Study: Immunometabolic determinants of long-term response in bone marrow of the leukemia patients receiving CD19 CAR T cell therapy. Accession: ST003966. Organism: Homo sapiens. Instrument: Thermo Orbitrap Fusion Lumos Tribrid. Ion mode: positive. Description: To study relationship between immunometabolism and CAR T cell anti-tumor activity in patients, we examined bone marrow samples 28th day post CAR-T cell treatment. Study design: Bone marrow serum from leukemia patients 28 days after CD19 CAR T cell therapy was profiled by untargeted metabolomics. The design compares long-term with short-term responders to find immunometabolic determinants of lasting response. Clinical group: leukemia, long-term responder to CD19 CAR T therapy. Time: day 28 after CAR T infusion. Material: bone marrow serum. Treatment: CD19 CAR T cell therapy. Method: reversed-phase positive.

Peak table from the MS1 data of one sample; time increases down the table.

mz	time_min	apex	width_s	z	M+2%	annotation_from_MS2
315.019	1.51	2.5e7	3	1	6
126.137	1.52	1.7e7	3	-	-
170.977	1.52	8.1e6	5	-	-
202.180	1.56	1.4e7	3	1	-	4-Hydroxy-1-(2-hydroxyethyl)-2,2,6,6-tetramethylpiperidine, C11H23NO2 [M+H]+
219.041	1.59	2.3e7	6	1	2
214.086	1.59	6.1e6	6	1	-
287.651	1.59	7.7e6	3	2	-
523.983	1.61	1.7e7	2	-	-
523.732	1.61	1.5e7	2	2	-
153.041	1.61	1.3e7	2	1	-
541.742	1.61	9.3e6	2	-	-
541.491	1.61	8.7e6	2	2	-
215.016	1.61	7.6e6	6	1	-
433.395	1.61	6.0e6	2	-	-
182.081	1.66	2.6e8	2	1	-	Tyrosine, C9H11NO3 [M+H]+
136.076	1.66	7.6e7	2	1	-	C8H10NO+
165.055	1.66	7.0e7	2	1	-	C9H9O3+
130.050	1.66	3.3e7	3	1	-
123.044	1.66	3.1e7	2	1	-
147.044	1.66	1.8e7	2	1	-	C9H7O2+
119.049	1.66	1.7e7	2	1	-	C8H7O+
307.038	1.80	1.6e7	3	1	7
132.102	1.88	3.2e7	3	1	-	C6H14NO2+
132.102	2.08	2.0e8	5	1	-
133.105	2.08	1.4e7	5	1	-
139.982	2.51	2.9e7	70	-	-
158.961	2.77	6.3e6	250	-	-
116.966	3.35	6.1e6	2	-	-
116.966	3.58	6.4e6	3	-	-
209.092	3.65	7.7e6	6	1	1	Kynurenine, C10H12N2O3 [M+H]+
116.966	3.75	7.1e6	8	-	-
116.966	3.83	7.2e6	6	-	-
121.084	4.05	1.4e7	3	1	-
121.084	4.08	4.4e7	4	-	-
120.081	4.14	7.7e7	2	-	-
116.966	4.14	7.9e6	19	-	-
120.081	4.16	1.2e8	3	-	-
167.089	4.18	2.4e8	7	1	-
166.086	4.18	2.3e8	7	-	-
121.084	4.18	1.4e8	5	1	-
122.087	4.18	1.1e7	7	-	-
120.081	4.19	1.3e8	3	-	-
121.084	4.20	1.2e8	3	1	-
116.966	4.20	8.2e6	3	-	-
116.966	4.30	8.5e6	6	-	-
372.102	4.30	6.7e6	45	-	-
116.966	4.48	8.9e6	12	-	-
371.101	4.65	2.2e7	83	-	-
355.070	4.65	6.8e6	38	1	17
116.966	4.68	9.3e6	18	-	-
116.966	4.82	6.9e6	3	-	-
139.982	5.05	3.1e7	183	-	-
459.804	5.18	1.0e7	3	-	-
459.603	5.18	9.0e6	2	1	-
460.004	5.18	7.2e6	2	-	-
574.502	5.18	6.6e6	2	-	-
477.895	5.21	7.3e6	3	3	-
573.273	5.21	6.9e6	3	1	-
573.474	5.21	6.5e6	3	-	-
142.086	5.36	1.1e7	3	1	-	C7H12NO2+
187.108	5.36	7.1e6	3	1	-	C8H15N2O3+
122.096	5.38	7.4e6	6	1	-
258.091	5.38	6.2e6	3	1	4	C10H16N3O3S+
535.441	5.40	1.0e7	2	-	-
535.642	5.40	7.3e6	2	-	-
535.241	5.40	6.8e6	2	1	-
247.129	5.44	7.2e6	3	1	-	C10H19N2O5+
244.600	5.51	1.4e7	3	2	-
488.192	5.51	1.1e7	3	1	3
265.611	5.54	7.7e6	2	2	-
298.567	5.63	5.7e7	3	2	-
596.126	5.63	3.9e7	3	1	14
676.082	5.63	1.9e7	3	1	18
299.565	5.63	7.0e6	3	2	-
251.608	5.64	2.1e7	3	2	-
502.208	5.64	1.8e7	3	1	3
453.162	5.65	1.1e7	2	1	-	C19H25N4O9+
327.077	5.67	8.6e6	3	2	-
536.166	5.73	1.0e8	2	1	5
616.122	5.73	2.2e7	2	1	10
417.108	5.73	2.0e7	3	1	4
188.071	5.77	3.0e8	2	1	1
205.097	5.77	1.8e8	2	1	-	Tryptophan, C11H12N2O2 [M+H]+
146.060	5.77	2.7e7	2	1	-	C9H8NO+
144.081	5.77	1.7e7	2	1	-	C10H10N+
827.175	5.77	1.5e7	3	1	20
118.065	5.77	1.5e7	2	1	-	C8H8N+
658.159	5.77	1.2e7	2	1	10
159.092	5.77	1.1e7	2	1	-
170.060	5.77	7.5e6	2	1	-
132.081	5.77	6.4e6	2	1	-	C9H10N+
374.113	5.78	1.8e8	3	1	4
255.055	5.78	1.6e8	3	1	5	C9H11N4O3S+
454.070	5.78	5.9e7	3	1	8
356.102	5.78	2.3e7	3	1	5
907.131	5.78	1.5e7	3	1	23
515.997	5.78	8.1e6	5	1	18
396.095	5.78	7.8e6	4	1	4
1069.183	5.78	5.7e6	4	1	33
431.134	5.79	1.1e7	3	1	4
